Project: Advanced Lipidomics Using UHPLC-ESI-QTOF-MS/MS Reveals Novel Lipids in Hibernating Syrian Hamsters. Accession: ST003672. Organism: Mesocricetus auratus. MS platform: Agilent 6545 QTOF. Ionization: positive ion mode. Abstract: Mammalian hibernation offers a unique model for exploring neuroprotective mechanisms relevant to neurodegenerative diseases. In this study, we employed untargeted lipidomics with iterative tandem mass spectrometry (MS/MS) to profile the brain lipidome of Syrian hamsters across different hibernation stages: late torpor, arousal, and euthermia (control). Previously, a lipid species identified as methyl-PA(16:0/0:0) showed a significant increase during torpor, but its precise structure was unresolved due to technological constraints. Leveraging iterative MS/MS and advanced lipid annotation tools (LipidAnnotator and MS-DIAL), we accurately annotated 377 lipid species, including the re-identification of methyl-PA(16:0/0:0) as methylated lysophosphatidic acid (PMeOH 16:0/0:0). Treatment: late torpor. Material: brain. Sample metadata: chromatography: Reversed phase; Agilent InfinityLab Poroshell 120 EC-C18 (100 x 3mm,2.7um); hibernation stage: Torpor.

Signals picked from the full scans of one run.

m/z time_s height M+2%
399.357 113 7.8e2 -
698.354 113 7.5e2 -
452.349 114 2.8e3 -
394.295 114 2.0e3 -
386.336 114 1.5e3 -
471.356 114 1.2e3 -
706.428 114 1.2e3 -
674.399 114 1.0e3 -
668.374 114 9.8e2 -
704.339 114 8.5e2 -
298.274 114 8.0e2 -
624.386 115 5.3e3 -
364.252 115 4.6e3 -
441.284 115 2.5e3 -
400.345 115 1.9e3 -
413.305 115 1.3e3 -
460.397 115 8.3e2 -
389.302 115 8.2e2 -
592.325 115 7.9e2 -
414.311 115 7.4e2 -
503.383 116 1.7e3 -
700.366 116 1.6e3 -
786.440 116 1.5e3 -
381.299 116 1.4e3 -
772.425 116 1.3e3 -
524.334 116 1.3e3 -
417.368 116 9.0e2 -
648.386 116 9.0e2 -
622.371 117 5.3e3 -
576.290 118 3.2e3 -
590.306 118 2.4e3 -
150.113 118 2.1e3 -
598.275 118 1.5e3 -
722.386 118 1.1e3 -
644.353 118 7.5e2 -
620.256 118 7.4e2 -
650.402 119 2.3e3 -
236.128 119 1.7e3 -
696.452 119 1.4e3 -
398.373 119 1.2e3 -
344.281 119 1.2e3 -
660.384 119 1.1e3 -
612.352 119 9.3e2 -
390.321 120 2.7e3 -
415.352 120 2.6e3 -
373.296 120 2.4e3 -
595.358 120 1.3e3 -
396.280 120 8.4e2 -
658.369 120 8.2e2 -
650.367 120 7.9e2 -
114.092 121 4.0e3 -
471.310 121 1.2e3 -
379.282 121 1.2e3 -
358.301 121 1.0e3 -
526.293 122 2.7e3 -
538.313 122 8.9e2 -
688.415 123 1.8e3 -
505.383 123 1.4e3 -
445.317 123 1.2e3 -
503.373 123 1.1e3 -
342.283 123 1.0e3 -
515.413 123 9.6e2 -
724.483 123 8.6e2 -
397.309 124 2.2e3 -
455.314 124 2.0e3 -
524.299 124 1.8e3 -
498.283 124 1.7e3 -
662.402 124 1.5e3 -
413.339 124 1.3e3 -
223.116 125 5.4e3 -
415.319 125 5.1e3 -
715.366 125 4.5e3 -
455.339 125 3.7e3 -
412.353 125 2.5e3 -
737.349 125 1.9e3 -
354.300 125 1.7e3 -
412.317 125 1.6e3 -
398.233 125 1.3e3 -
517.397 125 1.1e3 -
722.422 125 1.0e3 -
759.331 125 9.1e2 -
674.400 126 3.0e3 -
502.292 126 2.8e3 -
710.469 126 2.6e3 -
473.324 126 2.6e3 -
390.267 126 2.5e3 -
456.286 126 1.1e3 -
866.573 126 7.5e2 -
594.340 127 4.2e3 -
580.324 127 4.0e3 -
468.379 127 2.3e3 -
421.328 127 1.8e3 -
363.276 127 1.7e3 -
384.300 127 1.7e3 -
708.414 127 1.4e3 -
616.321 127 9.1e2 -
694.400 127 7.7e2 -
602.306 127 7.6e2 -
429.288 128 3.5e3 -
596.354 128 2.5e3 -
375.275 128 2.5e3 -
678.433 128 2.2e3 22
531.415 129 3.4e3 -
332.964 129 2.1e3 -
666.361 129 1.3e3 -
624.352 130 1.3e3 -
443.345 130 1.2e3 -
638.438 130 8.5e2 -
413.304 130 7.5e2 -
391.271 131 3.5e3 -
400.352 131 2.8e3 -
640.345 131 2.1e3 -
482.324 131 1.3e3 -
364.283 131 1.1e3 -
490.293 131 1.1e3 -
413.253 131 1.0e3 -
508.304 131 1.0e3 -
566.356 131 9.3e2 -
682.402 131 8.3e2 -
449.324 132 5.2e3 -
648.311 132 4.3e3 -
688.416 132 3.5e3 15
724.486 132 3.4e3 -
537.366 132 2.3e3 -
457.363 132 2.2e3 -
670.294 132 1.9e3 -
692.275 132 1.4e3 -
458.360 132 1.4e3 -
318.299 132 9.9e2 -
369.737 132 9.6e2 -
608.357 132 7.6e2 -
714.257 132 7.6e2 -
580.372 133 3.0e3 -
522.319 133 2.1e3 -
520.336 133 2.1e3 -
544.301 133 1.3e3 -
504.309 133 1.2e3 -
524.299 134 3.3e3 -
638.367 134 1.7e3 -
546.280 134 8.7e2 -
538.314 135 5.1e3 -
483.319 135 2.6e3 -
552.329 135 2.5e3 -
313.274 135 2.1e3 -
696.421 135 1.0e3 -
489.317 135 8.0e2 -
155.154 135 7.7e2 -
652.382 136 3.0e3 27
376.745 136 1.4e3 -
802.401 136 1.3e3 -
690.398 136 9.7e2 -
435.267 136 9.1e2 -
272.259 136 8.5e2 -
211.143 136 7.6e2 -
666.398 137 5.0e3 -
223.064 137 3.3e3 -
463.131 137 3.2e3 -
371.101 137 2.9e3 -
385.306 137 2.5e3 -
622.375 137 1.7e3 -
704.413 137 1.7e3 -
281.051 137 1.1e3 -
684.406 137 8.3e2 -
567.341 138 2.9e3 -
297.082 138 2.7e3 -
445.119 138 2.4e3 -
718.428 138 2.3e3 -
582.361 138 1.6e3 -
149.045 138 1.1e3 -
499.388 138 9.8e2 -
503.381 138 9.6e2 -
458.379 138 8.1e2 -
688.379 138 8.1e2 -
534.425 138 7.8e2 -
580.362 139 4.7e3 -
447.344 139 3.6e3 -
401.292 139 2.8e3 -
389.292 139 2.5e3 -
611.368 139 2.2e3 -
553.315 139 1.6e3 -
441.325 139 1.3e3 -
750.456 139 8.8e2 -
463.313 139 7.3e2 -
455.300 140 3.3e3 -
519.415 140 2.7e3 -
668.378 140 2.3e3 -
414.321 140 2.2e3 -
374.326 140 2.1e3 -
352.296 140 1.7e3 -
610.336 140 1.0e3 -
423.273 140 8.0e2 -
437.303 141 4.5e3 -
692.448 141 2.5e3 -
662.367 141 1.8e3 -
540.330 141 1.6e3 -
702.429 141 1.1e3 -
624.350 141 9.8e2 -
664.381 141 7.4e2 -
412.390 142 5.2e3 -
624.386 142 3.2e3 -
